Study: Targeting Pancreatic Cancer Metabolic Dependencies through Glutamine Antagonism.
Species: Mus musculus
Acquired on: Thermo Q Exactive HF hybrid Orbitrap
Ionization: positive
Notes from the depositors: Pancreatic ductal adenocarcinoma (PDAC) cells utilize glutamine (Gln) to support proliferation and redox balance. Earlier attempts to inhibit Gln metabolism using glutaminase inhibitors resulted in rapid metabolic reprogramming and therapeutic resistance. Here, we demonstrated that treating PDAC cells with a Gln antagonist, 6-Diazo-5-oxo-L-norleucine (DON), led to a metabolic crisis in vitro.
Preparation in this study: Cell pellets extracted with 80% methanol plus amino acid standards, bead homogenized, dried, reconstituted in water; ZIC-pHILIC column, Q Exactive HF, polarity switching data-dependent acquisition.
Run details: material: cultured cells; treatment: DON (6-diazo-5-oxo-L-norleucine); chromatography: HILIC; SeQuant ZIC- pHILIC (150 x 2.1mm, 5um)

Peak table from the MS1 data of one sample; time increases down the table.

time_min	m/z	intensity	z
20.28	207.1090	2.7e5	-
20.28	197.1006	2.6e5	1
20.28	175.1612	1.3e5	-
20.28	121.9877	1.1e5	-
20.28	175.0778	9.2e4	-
20.28	212.1514	8.6e4	-
20.28	78.0718	6.8e4	-
20.28	78.0607	6.3e4	-
20.28	160.1808	6.3e4	-
20.28	193.1336	4.0e4	-
20.28	244.1903	4.0e4	-
20.30	138.1052	2.8e5	-
20.30	198.9434	3.9e4	-
20.30	189.0982	3.7e4	-
20.30	175.0354	3.7e4	-
20.30	231.1336	3.4e4	-
20.32	70.0658	6.5e4	-
20.32	212.0400	6.1e4	-
20.32	75.0761	5.5e4	-
20.34	187.1311	1.3e5	-
20.34	185.1728	1.2e5	-
20.34	78.0836	7.0e4	-
20.34	78.0608	5.4e4	-
20.34	124.0869	3.6e4	-
20.36	103.9557	1.3e5	-
20.36	185.0816	1.1e5	-
20.36	121.9888	9.1e4	-
20.36	78.0721	5.8e4	-
20.36	710.2174	4.5e4	-
20.36	185.2179	4.0e4	-
20.38	176.9612	6.1e4	-
20.38	78.0843	5.4e4	-
20.38	78.0727	4.9e4	-
20.38	621.5670	4.9e4	-
20.38	617.9461	4.3e4	-
20.38	128.0706	3.4e4	-
20.40	121.9957	3.9e4	-
20.40	217.1068	3.7e4	-
20.43	121.9901	8.5e4	-
20.43	78.0735	5.7e4	-
20.43	78.0618	5.3e4	-
20.43	78.0617	4.7e4	-
20.43	262.8875	4.2e4	-
20.43	487.9636	4.1e4	-
20.45	257.9320	5.5e4	-
20.45	709.7889	5.2e4	-
20.45	122.0112	4.7e4	-
20.47	709.9322	6.4e4	-
20.47	122.0105	5.6e4	-
20.47	618.0724	5.0e4	-
20.49	70.0658	4.7e4	-
20.53	121.9905	7.4e4	-
20.53	212.1493	5.9e4	-
20.53	78.0620	4.7e4	-
20.60	212.0337	6.1e4	-
20.62	103.9557	1.2e5	-
20.62	78.0623	4.1e4	-
20.62	78.0850	3.9e4	-
20.64	78.0736	4.6e4	-
20.64	198.9435	4.3e4	-
20.67	242.9069	5.3e4	-
20.67	180.9039	4.0e4	-
20.69	122.0123	3.6e4	-
20.73	78.0855	3.4e4	-
20.76	122.0131	3.6e4	-
20.80	121.9673	1.0e5	-
20.82	121.9913	4.3e4	-
20.84	212.0385	6.4e4	-
20.96	121.9662	1.4e5	-
21.02	212.1499	5.2e4	-
21.14	121.9903	4.0e4	-
21.16	121.9912	3.8e4	-
21.23	121.9674	8.9e4	-
21.32	121.9924	4.0e4	-
21.34	212.0391	6.3e4	-
21.39	121.9934	3.7e4	-
21.41	212.1493	5.1e4	-
21.48	121.9918	3.8e4	-
21.55	212.0404	5.0e4	-
21.57	212.1515	6.6e4	-
21.59	139.1229	4.5e4	-
21.68	710.0756	5.1e4	-
21.68	121.9915	3.9e4	-
21.75	121.9925	3.4e4	-
21.86	121.9937	3.6e4	-
21.89	252.0483	4.2e4	-
21.91	121.9950	3.4e4	-
21.93	149.0232	2.3e5	1
21.93	710.0764	5.0e4	-
21.95	212.1508	6.8e4	-
21.95	121.9925	3.9e4	-
22.09	147.1127	3.7e4	-
22.11	121.9931	4.0e4	-
22.16	121.9947	3.7e4	-
22.18	212.1493	4.5e4	-
22.34	212.1510	7.1e4	-
22.34	121.9930	3.9e4	-
22.41	212.0389	6.0e4	-
22.45	103.9557	1.1e5	-
22.48	121.9954	4.2e4	-
